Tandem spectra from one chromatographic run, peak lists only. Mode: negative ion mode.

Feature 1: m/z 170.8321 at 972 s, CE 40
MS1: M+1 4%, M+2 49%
DOMINANT [over 50%]: 170.8324
MINOR [4 to 15%]: 61.9868, 92.9944, 104.9943, 127.0752, 142.9916
TRACE [up to 4%]: 58.0852, 102.9981, 120.9895, 130.9939, 151.0004

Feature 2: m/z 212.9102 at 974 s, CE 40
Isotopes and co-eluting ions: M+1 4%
DOMINANT [over 50%]: 118.9229
MAJOR [15 to 50%]: 212.9105
MINOR [4 to 15%]: 68.9942, 112.9842

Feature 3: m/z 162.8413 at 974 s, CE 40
DOMINANT [over 50%]: 116.9195, 162.8414
MAJOR [15 to 50%]: 92.9943, 142.9914
MINOR [4 to 15%]: 91.0174, 94.9928, 118.9916, 119.0125, 119.0493, 130.8676
TRACE [up to 4%]: 61.9867, 68.9943, 135.0443, 145.8898

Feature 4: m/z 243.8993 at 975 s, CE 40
DOMINANT [over 50%]: 61.9868
MAJOR [15 to 50%]: 197.9058, 243.8998

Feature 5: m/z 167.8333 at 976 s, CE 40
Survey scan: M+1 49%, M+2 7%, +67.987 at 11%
DOMINANT [over 50%]: 167.8335
MINOR [4 to 15%]: 91.9197, 132.8665
TRACE [up to 4%]: 72.8779, 96.9585, 124.9346

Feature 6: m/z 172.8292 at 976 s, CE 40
DOMINANT [over 50%]: 172.8298
MAJOR [15 to 50%]: 111.0801, 154.9463
MINOR [4 to 15%]: 61.9869, 83.0487, 85.0279, 87.0073, 104.9942, 111.0439, 127.8726, 128.8799, 129.0543, 129.0906, 132.9892, 152.9956, 155.0340
TRACE [up to 4%]: 57.0330, 59.0121, 71.0122, 85.0643, 129.8775

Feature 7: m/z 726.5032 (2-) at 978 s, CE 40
DOMINANT [over 50%]: 279.2323, 281.2484
MAJOR [15 to 50%]: 152.9945, 282.2526
MINOR [4 to 15%]: 255.2337, 280.2357, 283.2627, 307.2653, 415.2265, 417.2423, 1171.7539

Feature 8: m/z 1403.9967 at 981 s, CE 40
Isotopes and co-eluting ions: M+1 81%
DOMINANT [over 50%]: 255.2332, 673.4835, 1403.9969
MAJOR [15 to 50%]: 152.9947, 281.2482, 391.2271
MINOR [4 to 15%]: 96.9684, 409.2384, 417.2420, 729.5104, 809.4780

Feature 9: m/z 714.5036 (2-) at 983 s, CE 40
DOMINANT [over 50%]: 255.2330, 281.2485
MAJOR [15 to 50%]: 152.9949, 307.2635, 391.2275
MINOR [4 to 15%]: 122.2106, 140.4553, 171.3089, 256.2381, 279.2325, 282.2512, 283.2648, 304.9942, 417.2415, 495.6124, 695.0167, 700.9991, 1147.7601

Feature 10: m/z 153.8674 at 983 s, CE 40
DOMINANT [over 50%]: 153.8675
MINOR [4 to 15%]: 61.9869, 69.0801
TRACE [up to 4%]: 76.0681, 103.9750

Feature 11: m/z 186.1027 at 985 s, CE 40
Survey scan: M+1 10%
DOMINANT [over 50%]: 115.9193
MAJOR [15 to 50%]: 186.1028
MINOR [4 to 15%]: 57.9741, 61.9869, 99.9245, 100.9448, 127.8882, 158.8920, 170.0715

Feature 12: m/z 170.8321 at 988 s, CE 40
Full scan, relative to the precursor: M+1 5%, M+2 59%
DOMINANT [over 50%]: 170.8323
MAJOR [15 to 50%]: 61.9868
MINOR [4 to 15%]: 92.9942, 104.9943, 142.9917
TRACE [up to 4%]: 69.9666, 120.9896, 124.8932, 125.8910, 127.0752, 130.9941, 144.0200, 150.9999

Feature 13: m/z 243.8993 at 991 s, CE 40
DOMINANT [over 50%]: 61.9868
MAJOR [15 to 50%]: 115.9193, 197.9058, 243.8997

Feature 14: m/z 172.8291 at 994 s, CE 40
DOMINANT [over 50%]: 172.8298
MAJOR [15 to 50%]: 111.0802
MINOR [4 to 15%]: 61.9868, 83.0487, 87.0071, 104.9942, 111.0439, 127.8720, 128.8798, 129.0542, 129.0905, 154.9463, 155.0338
TRACE [up to 4%]: 57.0330, 85.0279, 85.0641, 92.0193, 109.0648, 126.8894, 127.1115, 128.8703, 129.8783, 132.9894, 146.8182, 152.9956

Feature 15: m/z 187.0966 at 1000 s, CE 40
DOMINANT [over 50%]: 125.0960, 187.0961
MAJOR [15 to 50%]: 57.9742, 99.9242, 116.9946, 142.8971, 158.8921, 166.9921
MINOR [4 to 15%]: 57.0330, 59.0123, 61.9868, 87.0073, 92.9941, 97.0643, 115.0385, 115.9192, 116.9194, 123.0805, 125.0596, 143.0702, 143.1064, 143.8979, 158.9861, 159.8926

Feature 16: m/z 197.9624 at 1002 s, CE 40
DOMINANT [over 50%]: 61.9868
MAJOR [15 to 50%]: 103.9751
MINOR [4 to 15%]: 68.9942, 99.9243, 112.9842, 162.8382

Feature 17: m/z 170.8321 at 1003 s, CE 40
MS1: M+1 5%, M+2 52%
DOMINANT [over 50%]: 170.8323
MAJOR [15 to 50%]: 61.9868
TRACE [up to 4%]: 76.9560, 92.9942, 104.9942, 120.9893, 124.8934, 125.8912, 127.0750, 130.8676, 142.9915

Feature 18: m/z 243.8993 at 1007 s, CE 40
DOMINANT [over 50%]: 61.9868
MAJOR [15 to 50%]: 115.9194, 197.9058, 243.8998

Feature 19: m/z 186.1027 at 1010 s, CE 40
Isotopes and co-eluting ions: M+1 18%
DOMINANT [over 50%]: 115.9194
MAJOR [15 to 50%]: 61.9868, 186.1026
MINOR [4 to 15%]: 57.9742, 99.9242, 100.9446, 111.8932, 116.9195, 127.8881, 170.0714

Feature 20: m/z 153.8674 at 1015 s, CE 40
DOMINANT [over 50%]: 153.8676
MAJOR [15 to 50%]: 61.9869
TRACE [up to 4%]: 55.9875, 103.9753, 118.8986

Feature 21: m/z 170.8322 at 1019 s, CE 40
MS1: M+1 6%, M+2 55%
DOMINANT [over 50%]: 170.8324
MINOR [4 to 15%]: 61.9868, 104.9941
TRACE [up to 4%]: 76.9558, 78.0900, 88.0979, 92.9942, 102.9990, 120.9894, 124.8931, 126.8792, 127.0752, 130.8672, 136.9518, 142.9912, 150.9998

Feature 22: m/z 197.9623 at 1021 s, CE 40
DOMINANT [over 50%]: 61.9868
MAJOR [15 to 50%]: 103.9751
MINOR [4 to 15%]: 68.9941, 112.9842, 162.8381

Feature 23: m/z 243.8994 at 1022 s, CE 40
DOMINANT [over 50%]: 61.9868
MAJOR [15 to 50%]: 115.9194, 197.9058, 243.8999

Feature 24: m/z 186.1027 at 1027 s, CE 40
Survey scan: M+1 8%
DOMINANT [over 50%]: 115.9194
MINOR [4 to 15%]: 61.9868, 99.9243, 100.9446, 116.9195, 127.8881, 186.1027

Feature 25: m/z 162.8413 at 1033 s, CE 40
DOMINANT [over 50%]: 116.9195, 162.8414
MAJOR [15 to 50%]: 92.9942, 94.9932, 118.9912, 142.9918
MINOR [4 to 15%]: 61.9867, 91.0173, 119.0125, 119.0488, 130.8671
TRACE [up to 4%]: 115.9192, 118.9224

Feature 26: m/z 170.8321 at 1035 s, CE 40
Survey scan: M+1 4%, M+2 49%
DOMINANT [over 50%]: 170.8323
MAJOR [15 to 50%]: 61.9868
TRACE [up to 4%]: 82.9925, 84.0878, 92.9943, 100.0350, 104.9884, 104.9940, 120.9893, 124.8932, 125.8913, 127.0751, 130.8674, 142.9913, 151.0001

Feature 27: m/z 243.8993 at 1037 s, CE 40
DOMINANT [over 50%]: 61.9868
MAJOR [15 to 50%]: 197.9058, 243.8998
MINOR [4 to 15%]: 115.9194

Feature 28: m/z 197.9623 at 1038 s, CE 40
DOMINANT [over 50%]: 61.9868
MAJOR [15 to 50%]: 103.9751, 112.9843
MINOR [4 to 15%]: 68.9942, 160.8410, 162.8381

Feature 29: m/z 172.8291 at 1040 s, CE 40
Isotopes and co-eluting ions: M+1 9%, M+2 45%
DOMINANT [over 50%]: 172.8298
MAJOR [15 to 50%]: 61.9868
MINOR [4 to 15%]: 111.0802, 127.8723
TRACE [up to 4%]: 57.0329, 59.0123, 69.9106, 74.0053, 83.0486, 85.0279, 87.0072, 104.9945, 111.0437, 126.8895, 127.8873, 128.8795, 129.0542, 129.0907, 132.9896, 145.0284, 152.9622, 152.9955, 155.0341

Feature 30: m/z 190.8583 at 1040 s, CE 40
DOMINANT [over 50%]: 144.8652
MINOR [4 to 15%]: 61.9868, 190.8592

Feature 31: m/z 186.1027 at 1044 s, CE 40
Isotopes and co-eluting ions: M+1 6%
DOMINANT [over 50%]: 115.9193
MAJOR [15 to 50%]: 186.1028
MINOR [4 to 15%]: 61.9868, 99.9245, 100.9446, 116.9194, 127.8882, 170.0717

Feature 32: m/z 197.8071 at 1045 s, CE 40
DOMINANT [over 50%]: 61.9868
MAJOR [15 to 50%]: 162.8381
MINOR [4 to 15%]: 103.9752, 112.9841, 160.8412, 197.8072

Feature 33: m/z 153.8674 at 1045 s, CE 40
DOMINANT [over 50%]: 153.8675
MINOR [4 to 15%]: 61.9868
TRACE [up to 4%]: 60.9065, 69.9085, 79.8951, 103.9752, 127.0635

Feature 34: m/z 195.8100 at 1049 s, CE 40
DOMINANT [over 50%]: 61.9868, 160.8411
MAJOR [15 to 50%]: 195.8103
MINOR [4 to 15%]: 149.8570

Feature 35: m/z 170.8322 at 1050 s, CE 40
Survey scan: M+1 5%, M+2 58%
DOMINANT [over 50%]: 170.8323
MAJOR [15 to 50%]: 61.9868
MINOR [4 to 15%]: 92.9941, 104.9940
TRACE [up to 4%]: 120.9891, 124.8932, 125.8909, 126.8791, 127.0751, 142.9912

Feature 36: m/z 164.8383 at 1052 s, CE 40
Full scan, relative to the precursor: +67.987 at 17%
DOMINANT [over 50%]: 164.8381
MINOR [4 to 15%]: 121.0282, 136.9310
TRACE [up to 4%]: 61.9761, 90.9221, 94.9791, 108.9893, 116.9944, 144.9893

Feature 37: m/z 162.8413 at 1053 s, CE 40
DOMINANT [over 50%]: 116.9195, 162.8414
MAJOR [15 to 50%]: 92.9943, 118.9913
MINOR [4 to 15%]: 61.9868, 94.9934, 119.0129, 142.9918
TRACE [up to 4%]: 91.0175, 114.9982, 115.9192, 119.0490

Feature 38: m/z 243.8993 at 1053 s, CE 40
DOMINANT [over 50%]: 61.9868
MAJOR [15 to 50%]: 197.9057, 243.8999
MINOR [4 to 15%]: 115.9194

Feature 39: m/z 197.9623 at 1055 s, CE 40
DOMINANT [over 50%]: 61.9868
MAJOR [15 to 50%]: 103.9751, 112.9842, 162.8381
MINOR [4 to 15%]: 68.9942, 160.8413

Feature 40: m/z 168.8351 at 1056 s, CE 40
DOMINANT [over 50%]: 168.8353
TRACE [up to 4%]: 78.0351, 92.9944, 100.9446, 115.9192, 120.9896, 124.1678, 125.0960, 128.9946, 134.8640, 148.9841, 157.1637

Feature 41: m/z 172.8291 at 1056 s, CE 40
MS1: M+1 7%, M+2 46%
DOMINANT [over 50%]: 172.8298
MAJOR [15 to 50%]: 61.9868
MINOR [4 to 15%]: 111.0802
TRACE [up to 4%]: 57.0329, 58.9105, 59.0123, 69.9096, 83.0489, 87.0071, 104.9944, 109.0647, 111.0434, 126.8893, 127.8721, 127.8877, 127.9877, 128.8797, 129.0544, 129.0909, 132.9893, 152.9962, 155.0345

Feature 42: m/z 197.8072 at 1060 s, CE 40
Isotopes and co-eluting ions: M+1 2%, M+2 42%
DOMINANT [over 50%]: 61.9868, 162.8382, 197.8074
MAJOR [15 to 50%]: 160.8412
MINOR [4 to 15%]: 103.9750

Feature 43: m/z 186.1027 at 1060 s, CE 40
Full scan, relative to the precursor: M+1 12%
DOMINANT [over 50%]: 115.9194
MAJOR [15 to 50%]: 186.1028
MINOR [4 to 15%]: 61.9868, 100.9446, 170.0708

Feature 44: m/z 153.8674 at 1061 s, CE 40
DOMINANT [over 50%]: 153.8676
MINOR [4 to 15%]: 61.9868
TRACE [up to 4%]: 84.0278, 150.8293

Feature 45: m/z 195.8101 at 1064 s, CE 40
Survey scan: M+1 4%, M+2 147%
DOMINANT [over 50%]: 61.9868, 160.8412
MAJOR [15 to 50%]: 195.8104

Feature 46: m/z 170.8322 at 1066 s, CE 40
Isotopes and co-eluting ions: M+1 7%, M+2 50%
DOMINANT [over 50%]: 170.8324
MAJOR [15 to 50%]: 61.9868
MINOR [4 to 15%]: 92.9943, 104.9942, 142.9913
TRACE [up to 4%]: 79.9275, 82.9924, 124.8933, 125.8913, 130.9934

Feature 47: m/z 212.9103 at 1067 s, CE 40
DOMINANT [over 50%]: 118.9229
MAJOR [15 to 50%]: 212.9104
MINOR [4 to 15%]: 112.9841

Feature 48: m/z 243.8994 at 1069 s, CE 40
DOMINANT [over 50%]: 61.9868
MAJOR [15 to 50%]: 197.9057, 243.8998
MINOR [4 to 15%]: 115.9193

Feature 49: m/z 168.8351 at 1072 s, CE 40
DOMINANT [over 50%]: 168.8353
MINOR [4 to 15%]: 92.9943, 125.0958, 128.9947
TRACE [up to 4%]: 71.0939, 120.9897, 134.8650, 140.9958, 148.9850

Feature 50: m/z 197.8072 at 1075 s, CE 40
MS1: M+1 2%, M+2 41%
DOMINANT [over 50%]: 162.8382, 197.8074
MAJOR [15 to 50%]: 61.9868, 160.8411

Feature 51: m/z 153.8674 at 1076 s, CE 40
DOMINANT [over 50%]: 153.8675
TRACE [up to 4%]: 61.9868, 118.8988

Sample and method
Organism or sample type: Mus musculus
Acquired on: Thermo Q Exactive Plus Orbitrap
Method: negative ion mode, reversed phase C18
Material: heart
Time: 2 weeks post-surgery
Treatment: sham surgery (control)
Genotype: Fgf21 floxed control (wild type)
Dataset: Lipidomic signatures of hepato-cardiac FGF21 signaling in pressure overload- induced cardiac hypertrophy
